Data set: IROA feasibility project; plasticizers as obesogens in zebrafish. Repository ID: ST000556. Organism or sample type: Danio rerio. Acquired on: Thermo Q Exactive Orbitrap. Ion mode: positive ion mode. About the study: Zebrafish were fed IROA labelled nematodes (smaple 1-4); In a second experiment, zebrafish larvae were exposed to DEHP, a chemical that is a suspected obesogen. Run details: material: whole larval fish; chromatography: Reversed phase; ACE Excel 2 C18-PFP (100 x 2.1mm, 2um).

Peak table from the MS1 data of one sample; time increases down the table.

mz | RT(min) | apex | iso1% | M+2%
141.527 | 0.74 | 4.7e4 | - | -
115.579 | 0.74 | 4.4e4 | - | -
98.512 | 0.74 | 2.4e5 | - | -
138.581 | 0.74 | 9.7e4 | - | -
164.028 | 0.74 | 8.9e4 | - | -
161.526 | 0.74 | 8.1e4 | - | -
152.520 | 0.74 | 7.9e4 | - | -
284.105 | 0.74 | 7.4e4 | - | -
366.070 | 0.74 | 6.9e4 | - | -
122.027 | 0.74 | 5.2e4 | - | -
149.057 | 0.75 | 3.0e5 | - | -
131.034 | 0.75 | 1.6e5 | - | -
326.108 | 0.75 | 1.5e5 | 10 | -
134.081 | 0.75 | 1.1e5 | - | -
204.017 | 0.75 | 8.6e4 | - | -
224.076 | 0.75 | 8.6e4 | - | -
229.031 | 0.75 | 7.7e4 | - | -
123.026 | 0.75 | 5.7e4 | - | -
227.034 | 0.75 | 5.7e4 | - | -
232.012 | 0.75 | 5.1e4 | - | -
117.029 | 0.75 | 4.6e4 | - | -
133.049 | 0.75 | 4.5e4 | - | -
290.086 | 0.75 | 4.4e4 | - | -
121.072 | 0.75 | 2.0e5 | - | -
173.034 | 0.75 | 8.3e4 | - | -
234.108 | 0.75 | 8.2e4 | - | -
333.060 | 0.75 | 7.8e4 | - | -
186.007 | 0.75 | 7.2e4 | - | -
216.072 | 0.75 | 5.3e4 | - | -
308.097 | 0.75 | 5.2e4 | - | -
157.537 | 0.75 | 4.3e4 | - | -
177.062 | 0.75 | 3.8e5 | - | -
204.097 | 0.75 | 2.1e5 | - | -
189.039 | 0.75 | 1.2e5 | - | -
144.992 | 0.75 | 9.6e4 | - | -
142.976 | 0.75 | 8.5e4 | - | -
221.076 | 0.75 | 7.8e4 | - | -
199.044 | 0.75 | 7.1e4 | - | -
160.986 | 0.75 | 6.3e4 | - | -
184.003 | 0.75 | 4.5e4 | - | -
134.056 | 0.76 | 8.0e4 | - | -
124.526 | 0.76 | 7.9e4 | - | -
123.044 | 0.76 | 5.9e4 | - | -
129.020 | 0.76 | 4.6e4 | - | -
83.022 | 0.76 | 1.2e5 | - | -
194.119 | 0.76 | 1.1e5 | - | -
75.026 | 0.76 | 9.2e4 | - | -
331.099 | 0.76 | 8.0e4 | - | -
164.109 | 0.76 | 7.5e4 | - | -
161.092 | 0.76 | 5.4e4 | - | -
130.086 | 0.76 | 5.4e4 | - | -
351.053 | 0.76 | 4.5e4 | - | -
191.065 | 0.76 | 2.8e5 | 6 | -
204.009 | 0.76 | 1.5e5 | - | -
353.080 | 0.76 | 8.1e4 | - | -
132.022 | 0.76 | 7.8e4 | - | -
214.058 | 0.76 | 6.9e4 | - | -
108.536 | 0.76 | 6.7e4 | - | -
490.176 | 0.76 | 6.7e4 | - | -
113.071 | 0.76 | 6.5e4 | - | -
186.159 | 0.76 | 6.2e4 | - | -
173.041 | 0.76 | 5.8e4 | - | -
88.521 | 0.76 | 5.7e4 | - | -
280.092 | 0.76 | 5.4e4 | - | -
261.119 | 0.76 | 4.6e4 | - | -
156.036 | 0.76 | 4.5e4 | - | -
136.097 | 0.77 | 1.8e5 | - | -
82.537 | 0.77 | 1.7e5 | - | -
248.087 | 0.77 | 1.0e5 | - | -
120.514 | 0.77 | 6.9e4 | - | -
76.076 | 0.77 | 5.7e4 | - | -
125.539 | 0.77 | 4.7e4 | - | -
115.037 | 0.77 | 3.8e5 | - | -
131.001 | 0.77 | 4.6e4 | - | -
95.523 | 0.78 | 3.8e5 | - | -
177.007 | 0.78 | 3.3e5 | - | -
112.028 | 0.78 | 1.9e5 | - | -
207.097 | 0.78 | 1.8e5 | - | -
192.979 | 0.78 | 1.3e5 | - | -
75.044 | 0.78 | 1.0e5 | - | -
146.081 | 0.78 | 9.5e4 | - | -
119.034 | 0.78 | 7.0e4 | - | -
306.213 | 0.78 | 6.4e4 | - | -
93.020 | 0.78 | 5.0e4 | - | -
365.105 | 0.78 | 2.8e5 | 14 | -
93.055 | 0.78 | 2.2e5 | - | -
237.062 | 0.78 | 1.2e5 | - | -
177.134 | 0.78 | 1.1e5 | - | -
220.557 | 0.78 | 9.8e4 | - | -
175.144 | 0.78 | 8.5e4 | - | -
107.031 | 0.78 | 8.1e4 | - | -
191.038 | 0.78 | 5.1e4 | - | -
200.044 | 0.78 | 2.0e5 | 15 | -
237.180 | 0.78 | 1.3e5 | - | -
113.034 | 0.78 | 7.2e4 | - | -
281.207 | 0.79 | 1.8e5 | - | -
292.103 | 0.79 | 1.2e5 | - | -
143.063 | 0.79 | 1.2e5 | - | -
168.990 | 0.79 | 1.1e5 | - | -
356.075 | 0.79 | 5.9e4 | - | -
